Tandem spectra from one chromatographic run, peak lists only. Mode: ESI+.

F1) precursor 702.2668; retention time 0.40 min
mz[145.0494]=12
mz[163.0594]=40
mz[263.0591]=4
mz[272.0650]=8
mz[281.0687]=6
mz[325.1115]=18
mz[343.1228]=5
mz[353.0922]=15
mz[362.0963]=100
mz[363.0966]=6
mz[365.1052]=12

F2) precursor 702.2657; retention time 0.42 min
mz[127.0390]=3
mz[145.0495]=16
mz[163.0600]=37
mz[263.0589]=4
mz[272.0648]=8
mz[281.0712]=7
mz[325.1125]=16
mz[326.1146]=4
mz[343.1245]=5
mz[353.0931]=12
mz[362.0969]=100
mz[363.1026]=4
mz[365.1063]=11

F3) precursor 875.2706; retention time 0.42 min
mz[353.0893]=4
mz[362.0967]=100
mz[363.0985]=7
mz[533.1569]=12
mz[533.6556]=5

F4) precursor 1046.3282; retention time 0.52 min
mz[163.0583]=5
mz[362.0969]=100
mz[363.0978]=6
mz[365.1052]=15
mz[533.1542]=38
mz[533.6578]=14
mz[534.1637]=5

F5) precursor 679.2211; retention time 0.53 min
mz[337.1045]=11
mz[365.1050]=100
mz[366.1086]=14
mz[367.1130]=3

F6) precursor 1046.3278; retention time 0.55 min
mz[163.0578]=5
mz[325.1130]=5
mz[343.1206]=4
mz[360.1484]=3
mz[362.0962]=100
mz[363.0971]=7
mz[365.1044]=15
mz[533.1555]=42
mz[533.6570]=16
mz[534.1566]=6

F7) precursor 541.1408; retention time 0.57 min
mz[199.0290]=16
mz[271.0512]=16
mz[274.9979]=19
mz[277.0005]=100
mz[279.0005]=13
mz[288.9951]=15
mz[295.0135]=28
mz[296.0121]=11
mz[297.0069]=9
mz[302.0013]=15
mz[332.0151]=11
mz[337.0185]=22
mz[352.0761]=10
mz[365.1154]=9
mz[369.0946]=9
mz[379.0294]=42
mz[397.0431]=53
mz[398.0405]=12

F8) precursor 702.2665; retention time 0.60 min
mz[127.0392]=5
mz[145.0491]=13
mz[163.0603]=36
mz[191.0387]=3
mz[263.0615]=4
mz[272.0640]=6
mz[281.0715]=8
mz[325.1136]=16
mz[343.1237]=4
mz[344.0873]=4
mz[353.0903]=13
mz[362.0968]=100
mz[363.0998]=6
mz[365.1064]=8

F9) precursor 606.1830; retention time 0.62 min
mz[170.0337]=7
mz[191.0381]=21
mz[200.0468]=22
mz[263.0576]=15
mz[264.0665]=17
mz[272.0659]=41
mz[279.0382]=9
mz[281.0688]=15
mz[284.0679]=9
mz[321.0457]=7
mz[353.0925]=39
mz[354.0981]=7
mz[362.0941]=100
mz[363.1014]=15
mz[365.1058]=13
mz[435.0813]=7
mz[435.1264]=52
mz[436.1270]=9

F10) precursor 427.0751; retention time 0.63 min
mz[116.9849]=9
mz[138.0558]=10
mz[140.9828]=11
mz[148.0020]=10
mz[158.9975]=11
mz[170.9958]=18
mz[179.0202]=10
mz[185.0109]=14
mz[189.0078]=32
mz[191.0335]=13
mz[201.0071]=26
mz[203.0299]=10
mz[213.0060]=9
mz[219.0172]=17
mz[237.0321]=27
mz[261.0267]=98
mz[279.0377]=100
mz[280.0440]=9

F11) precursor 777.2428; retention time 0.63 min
mz[263.0590]=6
mz[264.0667]=6
mz[272.0638]=14
mz[277.0019]=20
mz[295.0112]=6
mz[305.0841]=5
mz[344.0921]=6
mz[353.0918]=20
mz[362.0964]=59
mz[363.0987]=11
mz[365.1070]=6
mz[397.0411]=9
mz[433.0179]=14
mz[435.0242]=8
mz[435.1237]=100
mz[435.2697]=6
mz[436.1285]=18
mz[437.1342]=5

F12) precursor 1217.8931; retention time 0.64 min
mz[163.0593]=7
mz[325.1157]=10
mz[343.1188]=10
mz[360.1500]=7
mz[362.0989]=100
mz[363.0995]=13
mz[365.1049]=22
mz[366.1398]=7
mz[512.1967]=7
mz[533.1545]=97
mz[533.6556]=44
mz[534.1591]=9
mz[535.1616]=7
mz[704.2203]=8
mz[704.7093]=13
mz[706.1970]=6
mz[876.2938]=22
mz[877.2953]=7

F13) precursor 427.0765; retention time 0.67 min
mz[98.9739]=7
mz[153.0068]=9
mz[158.9973]=8
mz[161.0086]=11
mz[170.9972]=29
mz[177.0075]=18
mz[189.0032]=16
mz[195.0186]=10
mz[201.0090]=23
mz[202.0081]=7
mz[203.0190]=15
mz[213.0126]=10
mz[237.0337]=18
mz[261.0268]=47
mz[262.0376]=9
mz[279.0385]=100
mz[297.0515]=18
mz[321.0475]=14

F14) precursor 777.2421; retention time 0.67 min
mz[204.0850]=7
mz[272.0703]=7
mz[277.0008]=17
mz[281.0705]=9
mz[295.0157]=6
mz[344.0882]=6
mz[345.0943]=8
mz[353.0900]=10
mz[362.0988]=63
mz[363.1066]=7
mz[379.0323]=7
mz[397.0432]=22
mz[398.0432]=7
mz[426.1166]=9
mz[433.0182]=42
mz[435.0242]=11
mz[435.1244]=100
mz[436.1256]=8

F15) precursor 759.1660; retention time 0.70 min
mz[261.0271]=18
mz[279.0377]=58
mz[321.0487]=90
mz[322.0503]=13
mz[362.0912]=8
mz[365.1040]=7
mz[393.0691]=9
mz[417.0490]=37
mz[419.0452]=28
mz[435.0603]=37
mz[436.0599]=7
mz[437.0554]=21
mz[483.1018]=100
mz[484.1026]=19
mz[485.1086]=9
mz[603.1420]=63
mz[604.1417]=9
mz[723.1849]=7

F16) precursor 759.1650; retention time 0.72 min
mz[261.0278]=31
mz[279.0395]=54
mz[321.0494]=58
mz[322.0533]=8
mz[362.0942]=11
mz[393.0680]=14
mz[417.0551]=41
mz[419.0574]=23
mz[435.0580]=48
mz[436.0640]=14
mz[437.0538]=28
mz[483.1004]=100
mz[483.1982]=9
mz[484.0958]=22
mz[485.1066]=12
mz[519.0634]=8
mz[603.1425]=57
mz[604.1555]=20

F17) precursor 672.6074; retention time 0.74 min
mz[176.0396]=7
mz[182.0331]=10
mz[191.0365]=19
mz[252.0593]=11
mz[261.0328]=10
mz[263.0636]=21
mz[272.0645]=34
mz[279.0365]=9
mz[281.0694]=18
mz[309.0096]=9
mz[321.0530]=21
mz[332.0865]=10
mz[344.0826]=13
mz[353.0946]=44
mz[362.0990]=100
mz[363.0938]=9
mz[483.0961]=9
mz[622.0272]=16

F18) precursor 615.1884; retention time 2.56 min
mz[242.0891]=4
mz[263.0583]=3
mz[279.0818]=3
mz[297.8735]=3
mz[301.0702]=16
mz[302.0824]=7
mz[303.0732]=7
mz[337.1041]=100
mz[338.1057]=21
mz[349.8918]=4
mz[414.5031]=3
mz[453.9452]=3
mz[455.8568]=3

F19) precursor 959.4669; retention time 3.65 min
mz[171.1105]=5
mz[183.1499]=26
mz[189.1232]=14
mz[197.1293]=5
mz[211.1452]=34
mz[286.1756]=100
mz[287.1797]=18
mz[310.2108]=6
mz[337.1008]=7
mz[385.2444]=9
mz[562.7480]=5
mz[687.3137]=6
mz[706.9961]=4
mz[756.3633]=5
mz[826.6288]=4
mz[830.6129]=9
mz[858.4057]=12
mz[955.6817]=4

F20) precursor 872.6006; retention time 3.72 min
mz[86.0975]=23
mz[102.0573]=12
mz[157.1352]=40
mz[183.1491]=27
mz[185.1295]=8
mz[202.1493]=7
mz[211.1439]=44
mz[228.1668]=11
mz[244.0923]=14
mz[286.1744]=100
mz[287.1796]=21
mz[350.2164]=9
mz[366.1383]=8
mz[385.2409]=7
mz[440.8928]=9
mz[573.7912]=8
mz[740.3950]=8
mz[785.9200]=9

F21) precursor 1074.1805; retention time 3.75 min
mz[132.9894]=5
mz[133.0589]=6
mz[169.1405]=6
mz[183.1470]=14
mz[204.0792]=6
mz[212.1490]=6
mz[286.1768]=100
mz[287.1782]=28
mz[365.2167]=6
mz[385.2426]=7
mz[595.2794]=6
mz[813.0244]=6
mz[818.4387]=7
mz[840.0265]=6
mz[846.3965]=5
mz[902.0594]=6
mz[940.4225]=5
mz[1063.6782]=8

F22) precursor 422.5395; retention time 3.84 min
mz[105.0345]=9
mz[167.0480]=11
mz[171.0157]=7
mz[227.0742]=7
mz[244.0665]=7
mz[250.9352]=7
mz[284.2587]=10
mz[316.9836]=10
mz[347.3836]=7
mz[349.0225]=11
mz[367.0394]=13
mz[368.0364]=10
mz[369.0320]=11
mz[370.0188]=13
mz[385.0511]=100
mz[386.0499]=18
mz[387.0453]=11
mz[403.0613]=8

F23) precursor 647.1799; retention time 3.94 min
mz[212.1178]=7
mz[333.0610]=82
mz[333.2721]=6
mz[334.0628]=22
mz[337.1035]=100
mz[338.1097]=21
mz[352.9377]=6
mz[395.9744]=5
mz[413.9315]=5
mz[440.4262]=10
mz[487.1461]=5
mz[510.9779]=6
mz[519.9260]=5
mz[562.9827]=8
mz[578.9818]=5
mz[644.0045]=11
mz[644.0428]=7
mz[645.0066]=8

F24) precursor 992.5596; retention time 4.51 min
mz[136.0769]=42
mz[169.1353]=44
mz[183.1479]=66
mz[197.1263]=100
mz[205.1207]=39
mz[252.1091]=37
mz[280.1648]=77
mz[282.1805]=44
mz[325.1891]=52
mz[424.2604]=37
mz[448.2317]=37
mz[495.2870]=43
mz[572.3318]=37
mz[572.8297]=45
mz[603.3445]=40
mz[608.3775]=45
mz[834.5427]=41
mz[862.4779]=50

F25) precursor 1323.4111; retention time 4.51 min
mz[197.1333]=15
mz[200.1025]=12
mz[252.1121]=13
mz[313.2211]=10
mz[325.1839]=28
mz[396.2219]=13
mz[424.2611]=17
mz[426.2273]=11
mz[448.2320]=11
mz[608.3821]=12
mz[609.3777]=12
mz[622.3894]=15
mz[658.3445]=9
mz[721.4600]=14
mz[736.4835]=10
mz[862.4862]=14
mz[1143.6687]=11
mz[1323.4095]=100

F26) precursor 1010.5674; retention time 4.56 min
mz[169.1320]=76
mz[183.1472]=45
mz[197.1289]=100
mz[205.1178]=62
mz[230.1137]=57
mz[280.1680]=73
mz[298.1748]=47
mz[325.1879]=94
mz[396.2236]=85
mz[408.2258]=35
mz[448.2273]=37
mz[509.3079]=44
mz[572.3237]=61
mz[572.8335]=36
mz[622.3956]=45
mz[729.4034]=54
mz[862.4803]=34
mz[863.4758]=35

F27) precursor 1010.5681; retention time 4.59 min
mz[143.1197]=34
mz[169.1344]=73
mz[183.1486]=45
mz[197.1280]=100
mz[205.1179]=51
mz[230.1109]=51
mz[280.1666]=51
mz[282.1794]=34
mz[298.1802]=35
mz[325.1896]=93
mz[396.2206]=70
mz[426.2335]=47
mz[509.3084]=55
mz[572.3304]=49
mz[622.3882]=38
mz[729.4053]=36
mz[862.4770]=48
mz[863.4858]=33

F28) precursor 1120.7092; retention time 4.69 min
mz[169.0952]=26
mz[183.1500]=44
mz[198.1265]=26
mz[211.1433]=37
mz[217.1329]=26
mz[226.1180]=100
mz[245.1275]=28
mz[261.1217]=31
mz[268.1642]=43
mz[318.1450]=34
mz[340.1654]=34
mz[367.2357]=33
mz[410.2392]=32
mz[453.2509]=27
mz[465.2147]=23
mz[473.2402]=29
mz[566.3274]=39
mz[1038.0515]=25

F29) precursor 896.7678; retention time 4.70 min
mz[129.1016]=18
mz[136.0748]=25
mz[169.1333]=24
mz[183.1499]=31
mz[198.1238]=22
mz[211.1428]=33
mz[217.1354]=30
mz[226.1182]=100
mz[227.1054]=21
mz[240.1344]=21
mz[245.1269]=28
mz[268.1620]=26
mz[318.1462]=22
mz[340.1698]=25
mz[367.2355]=20
mz[460.2150]=20
mz[551.3011]=18
mz[566.3281]=26

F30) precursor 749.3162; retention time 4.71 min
mz[120.0789]=31
mz[129.1017]=36
mz[136.0753]=68
mz[169.1317]=26
mz[181.0982]=28
mz[183.1483]=48
mz[198.1243]=38
mz[211.1408]=46
mz[217.1324]=40
mz[226.1174]=100
mz[227.1013]=54
mz[240.1320]=26
mz[245.1289]=39
mz[268.1625]=40
mz[318.1427]=28
mz[340.1801]=37
mz[473.2355]=24
mz[578.2972]=38

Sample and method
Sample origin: Homo sapiens
Acquired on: maXis
Method: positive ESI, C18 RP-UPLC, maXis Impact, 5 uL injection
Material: breast milk
Clinical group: healthy
Extract: methanol-water (4:1)
Keywords: breast milk, GNPS, SEED CMI
Accession: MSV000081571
